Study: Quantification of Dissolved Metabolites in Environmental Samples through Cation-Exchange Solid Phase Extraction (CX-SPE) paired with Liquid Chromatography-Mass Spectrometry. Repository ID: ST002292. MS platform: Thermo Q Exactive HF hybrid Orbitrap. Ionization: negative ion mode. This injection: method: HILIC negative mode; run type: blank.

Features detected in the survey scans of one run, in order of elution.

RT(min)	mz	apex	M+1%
13.01	66.009	2.2e5	-
13.01	107.024	2.1e5	-
13.01	93.008	2.0e5	-
13.01	144.056	1.8e5	-
13.01	121.040	1.7e5	-
13.01	116.024	1.7e5	-
13.01	198.078	1.4e5	-
13.01	182.009	1.3e5	-
13.01	184.062	1.2e5	-
13.01	210.078	1.1e5	-
13.01	146.035	1.1e5	-
13.01	201.078	1.0e5	-
13.01	114.019	1.0e5	-
13.01	89.013	9.5e4	-
13.01	174.067	9.2e4	-
13.01	185.083	8.3e4	-
13.01	69.008	7.9e4	-
13.01	158.046	7.2e4	-
13.01	178.062	6.8e4	-
13.01	133.059	6.7e4	-
13.01	204.089	6.6e4	-
13.01	76.987	5.5e4	-
13.01	115.029	5.4e4	-
13.01	205.073	5.1e4	-
13.01	155.035	5.1e4	-
13.01	151.051	5.0e4	-
13.01	182.047	4.9e4	-
13.01	79.029	4.9e4	-
13.01	203.057	4.5e4	-
13.01	158.035	4.3e4	-
13.01	176.046	4.2e4	-
13.01	132.019	4.1e4	-
13.01	95.060	4.0e4	-
13.03	61.001	3.0e5	-
13.03	119.946	7.0e4	-
13.03	416.842	5.6e4	-
13.06	204.913	1.2e5	-
13.07	141.000	1.4e5	-
13.07	212.017	6.5e4	-
13.09	61.017	8.3e4	-
13.09	118.951	5.7e4	-
13.12	268.925	1.1e5	-
13.12	180.926	6.3e4	-
13.14	61.027	6.3e4	-
13.14	227.127	5.2e4	-
13.19	163.024	1.3e5	-
13.19	61.017	8.4e4	-
13.19	235.121	4.8e4	-
13.21	61.996	2.5e5	-
13.22	92.927	5.5e4	-
13.22	84.027	5.3e4	-
13.24	400.868	1.7e5	-
13.24	144.975	1.7e5	-
13.24	178.933	4.8e4	-
13.25	114.935	9.3e4	-
13.25	138.941	4.3e4	-
13.29	61.002	1.1e5	-
13.30	137.940	2.2e5	-
13.30	185.046	4.1e4	-
13.34	244.906	1.2e5	-
13.35	114.935	1.1e5	-
13.35	101.980	4.9e4	-
13.35	78.958	3.9e4	-
13.37	61.027	3.9e4	-
13.38	115.003	1.8e5	-
13.38	125.899	6.9e4	-
13.40	294.904	2.9e5	-
13.40	122.035	2.6e5	-
13.40	286.891	4.5e4	-
13.42	87.008	7.9e4	-
13.43	181.014	1.7e5	-
13.43	216.981	7.5e4	-
13.43	350.870	6.7e4	-
13.43	245.013	4.2e4	-
13.43	74.961	4.0e4	-
13.47	107.986	9.0e4	-
13.53	212.016	4.0e4	-
13.55	440.861	7.4e4	-
13.56	79.029	3.9e4	-
13.58	61.002	1.6e5	-
13.58	134.017	1.0e5	-
13.58	92.032	4.3e4	-
13.63	114.935	1.0e5	-
13.65	152.985	1.4e5	-
13.65	182.931	4.6e4	-
13.70	61.996	2.7e5	-
13.70	84.990	4.4e4	-
13.71	118.941	1.1e5	-
13.74	141.000	1.2e5	-
13.74	215.002	9.0e4	-
13.74	157.011	4.8e4	-
13.76	122.035	2.1e5	-
13.76	166.957	1.8e5	-
13.76	170.004	6.2e4	-
13.76	506.832	4.8e4	-
13.76	227.123	4.3e4	-
13.78	95.060	4.5e4	-
13.78	157.086	3.9e4	-
13.79	61.001	2.7e5	-
13.79	61.017	6.3e4	-
13.79	339.200	4.6e4	-
13.81	139.006	1.1e5	-
13.81	76.003	7.8e4	-
13.81	212.018	7.3e4	-
13.81	188.094	3.9e4	-
13.83	122.035	2.6e5	-
13.83	66.009	2.1e5	-
13.83	99.019	1.5e5	-
13.83	92.049	1.5e5	-
13.83	281.052	5.9e4	-
13.84	61.026	4.7e4	-
13.86	79.029	4.9e4	-
13.86	176.082	4.8e4	-
13.87	141.000	1.5e5	-
13.87	212.131	7.0e4	-
13.87	183.491	5.7e4	-
13.87	222.969	4.9e4	-
13.87	124.001	4.6e4	-
13.89	155.988	1.3e5	-
13.89	138.977	9.2e4	-
13.91	99.988	2.4e5	-
13.91	78.966	1.0e5	-
13.92	258.921	4.2e4	-
13.94	61.027	5.9e4	-
13.97	205.073	4.9e4	-
13.97	215.094	4.6e4	-
13.97	211.074	4.6e4	-
13.97	352.863	4.6e4	-
13.97	199.062	4.3e4	-
13.97	256.086	4.1e4	-
13.99	122.035	3.1e5	-
13.99	90.009	2.3e5	-
13.99	172.062	1.2e5	-
13.99	139.006	1.2e5	-
13.99	161.046	1.0e5	-
13.99	185.083	8.8e4	-
13.99	69.008	8.5e4	-
13.99	164.082	7.3e4	-
13.99	196.062	5.8e4	-
13.99	255.100	5.2e4	-
13.99	158.072	5.1e4	-
13.99	217.072	4.4e4	-
13.99	176.057	4.3e4	-
13.99	176.046	4.1e4	-
13.99	199.073	3.9e4	-
13.99	149.054	3.9e4	-
14.00	334.897	2.4e5	-
14.00	310.878	8.3e4	-
14.00	142.040	5.5e4	-
14.00	181.014	4.6e4	-
14.02	264.899	5.5e4	-
14.02	126.934	4.1e4	-
14.05	92.049	1.5e5	-
14.05	139.937	4.3e4	-
14.05	141.030	4.0e4	-
14.05	330.871	3.9e4	-
14.09	146.035	1.1e5	-
14.09	159.030	4.6e4	-
14.09	223.073	4.0e4	-
14.09	199.007	3.9e4	-
14.10	116.034	4.1e4	-
14.12	188.057	5.9e4	-
14.12	204.089	5.5e4	-
14.14	139.006	1.1e5	-
14.14	169.051	4.2e4	-
14.15	224.906	7.4e4	-
14.15	166.062	6.9e4	-
14.18	114.935	8.7e4	-
14.18	76.987	5.5e4	-
14.18	298.914	3.9e4	-
14.20	110.939	8.7e4	-
14.23	61.017	8.0e4	-
14.27	214.081	2.1e5	-
14.27	384.899	4.3e4	-
14.28	136.942	1.4e5	-
14.28	61.027	8.0e4	-
14.28	227.124	5.8e4	-
14.31	328.933	2.4e5	-
14.31	368.925	1.4e5	-
14.31	434.897	9.8e4	-
14.31	508.919	6.1e4	-
14.31	156.988	4.2e4	-
14.33	100.986	2.9e5	-
14.33	93.033	2.8e5	-
14.33	468.926	1.1e5	-
14.33	100.488	8.5e4	-
14.33	365.944	6.2e4	-
14.33	302.363	4.6e4	-
14.33	313.931	4.2e4	-
14.33	98.966	4.0e4	-
14.33	238.942	4.0e4	-
14.35	95.013	2.1e5	-
14.35	452.929	2.0e5	27
14.35	123.901	1.9e5	-
14.35	158.975	1.8e5	-
14.35	156.996	1.5e5	-
14.35	115.075	1.4e5	-
14.35	285.964	9.0e4	-
14.35	168.981	8.6e4	-
14.35	125.899	8.1e4	-
14.35	461.034	7.6e4	-
14.35	302.372	5.8e4	-
14.35	101.488	4.0e4	-
14.36	118.998	1.5e5	-
14.36	114.935	1.0e5	-
14.36	446.944	1.0e5	-
14.36	320.936	5.0e4	-
14.36	255.100	4.3e4	-
14.38	149.008	2.8e5	-
14.38	61.017	7.0e4	-
14.40	63.961	5.2e4	-
14.40	474.890	5.1e4	-
14.40	169.051	4.5e4	-
14.40	154.061	4.3e4	-
14.40	201.726	3.9e4	-
14.41	61.996	3.0e5	-
14.41	61.002	2.1e5	-
14.41	114.019	1.1e5	-
14.41	61.027	8.4e4	-
14.41	364.900	5.2e4	-
14.41	159.031	4.8e4	-
14.43	66.009	1.9e5	-
14.43	182.009	7.1e4	-
14.43	76.003	5.4e4	-
14.44	61.036	7.1e4	-
14.44	137.046	4.1e4	-
14.46	376.948	4.2e4	-
14.48	312.964	8.3e4	-
14.49	215.997	2.1e5	-
14.51	61.008	3.9e4	-
14.53	204.497	1.5e5	-
14.54	268.925	4.7e4	-
14.54	184.991	4.4e4	-
14.54	214.989	4.1e4	-
14.56	400.868	6.2e4	-
14.57	107.986	1.3e5	-
14.57	204.998	4.2e4	-
14.59	244.906	5.7e4	-
14.59	146.965	4.2e4	-
14.64	190.965	8.9e4	-
14.64	216.934	8.3e4	-
14.64	322.899	4.1e4	-
14.66	110.969	1.2e5	-
14.66	150.962	9.3e4	-
14.66	283.638	8.6e4	-
14.66	256.927	7.5e4	-
14.67	287.954	1.2e5	-
14.67	209.976	8.8e4	-
14.67	90.991	5.8e4	-
14.67	370.864	5.0e4	-
14.67	122.024	4.6e4	-
14.67	93.018	4.6e4	-
14.67	307.986	3.9e4	-
14.69	330.871	6.9e4	-
14.69	212.133	6.9e4	-
14.69	366.927	4.9e4	-
14.71	340.931	6.5e4	-
14.71	289.950	6.1e4	-
14.71	252.901	5.3e4	-
14.71	292.894	5.0e4	-
14.71	68.024	4.7e4	-
14.72	262.954	1.7e5	-
14.72	264.899	1.4e5	-
14.72	96.969	1.3e5	-
14.74	210.972	3.1e5	-
14.74	224.906	2.2e5	-
14.74	200.965	8.8e4	-
14.75	114.935	1.1e5	-
14.75	269.943	4.6e4	-
14.75	84.027	4.4e4	-
14.75	117.045	4.3e4	-
14.77	90.009	3.1e5	-
14.77	66.009	2.8e5	-
14.77	93.008	2.1e5	-
14.77	149.046	1.7e5	-
14.77	125.035	1.4e5	-
14.77	210.078	1.0e5	-
14.77	61.002	1.0e5	-
14.77	135.055	9.9e4	-
14.77	184.062	9.5e4	-
14.77	123.019	8.5e4	-
14.77	142.040	7.4e4	-
14.77	138.030	6.5e4	-
14.77	199.062	5.2e4	-
14.77	79.029	4.9e4	-
14.77	230.105	4.8e4	-
14.77	93.018	4.8e4	-
14.77	137.046	4.8e4	-
14.77	366.838	4.7e4	-
14.77	122.071	4.5e4	-
14.77	180.077	4.4e4	-
14.77	126.030	4.0e4	-
14.77	226.073	3.9e4	-
14.77	143.035	3.9e4	-
14.79	108.019	2.0e5	-
14.79	138.066	1.9e5	-
14.79	65.997	1.9e5	-
14.79	67.029	1.3e5	-
14.79	134.071	1.0e5	-
14.79	150.030	9.1e4	-
14.79	104.024	8.3e4	-
14.79	139.050	7.7e4	-
14.79	98.035	7.4e4	-
14.79	135.030	7.1e4	-
14.79	166.062	7.1e4	-
14.79	178.062	7.0e4	-
14.79	243.100	5.2e4	-
14.79	211.073	4.4e4	-
14.79	177.041	4.1e4	-
14.80	243.088	8.3e4	-
14.80	300.866	8.0e4	-
14.80	258.921	6.0e4	-
14.80	160.952	5.9e4	-
14.82	181.328	8.5e4	-
14.82	348.917	5.4e4	-
14.83	270.939	1.8e5	-
14.83	456.809	1.5e5	-
14.85	336.859	2.5e5	-
14.85	214.081	2.3e5	-
14.85	648.900	7.1e4	-
14.85	124.001	5.5e4	-
14.87	96.984	1.5e5	-
14.87	308.048	1.4e5	-
14.88	314.877	9.9e4	-
14.88	95.983	8.9e4	-
14.88	218.944	8.5e4	-
14.88	180.942	6.8e4	-
14.88	227.121	6.4e4	-
14.88	232.883	5.5e4	-
14.88	61.009	5.4e4	-
14.88	768.849	5.2e4	-
14.90	134.915	1.1e5	-
14.90	210.992	9.0e4	-
14.90	81.952	7.9e4	-
14.90	97.207	7.0e4	-
14.90	684.972	6.2e4	-
14.90	157.011	5.6e4	-
14.90	94.963	4.3e4	-
14.91	61.115	2.3e5	-
14.91	87.008	9.7e4	-
14.91	528.951	8.3e4	-
14.91	195.926	7.8e4	-
14.91	227.124	6.9e4	-
14.91	228.070	6.7e4	-
14.91	281.249	6.1e4	-
14.91	82.960	4.8e4	-
14.91	374.900	4.6e4	-
14.91	356.888	4.2e4	-
14.93	218.905	1.3e5	-
14.93	95.951	1.3e5	-
14.93	215.997	1.2e5	-
14.93	120.937	1.2e5	-
14.93	409.002	1.2e5	-
14.93	139.969	9.9e4	-
14.93	61.036	7.4e4	-
14.93	233.971	4.4e4	-
14.93	152.917	4.4e4	-
14.95	270.926	3.0e5	-
14.95	191.019	1.7e5	-
14.95	230.997	1.5e5	-
14.95	76.987	9.6e4	-
14.95	184.991	9.3e4	-
14.95	253.915	9.0e4	-
14.95	492.880	8.9e4	-
14.95	166.998	8.7e4	-
14.95	76.003	7.6e4	-
14.95	212.018	7.2e4	-
14.95	212.877	6.4e4	-
14.95	176.916	5.4e4	-
14.95	338.855	4.2e4	-
14.96	576.758	9.1e4	-
14.96	348.903	8.0e4	-
14.96	196.931	7.3e4	-
14.96	612.829	7.2e4	-
14.96	254.912	6.6e4	-
14.98	203.056	9.2e4	-
14.98	180.981	5.4e4	-
15.00	358.841	1.2e5	-
15.00	61.027	8.7e4	-
15.00	237.089	4.2e4	-
15.01	176.986	1.4e5	-
15.01	114.994	9.6e4	-
15.01	117.091	4.2e4	-
15.03	61.002	2.5e5	-
15.03	238.891	2.4e5	-
15.03	380.823	8.2e4	-
15.03	500.773	6.2e4	-
15.03	116.034	4.5e4	-
15.03	271.925	4.4e4	-
15.04	122.035	2.8e5	-
15.04	260.874	2.0e5	-
15.04	190.965	9.0e4	-
15.04	478.790	8.8e4	-
15.04	330.893	4.9e4	-
15.04	132.029	4.6e4	-
15.06	402.805	5.9e4	-
15.06	196.062	5.8e4	-
15.06	406.831	4.5e4	-
15.08	300.866	9.2e4	-
15.08	212.130	6.3e4	-
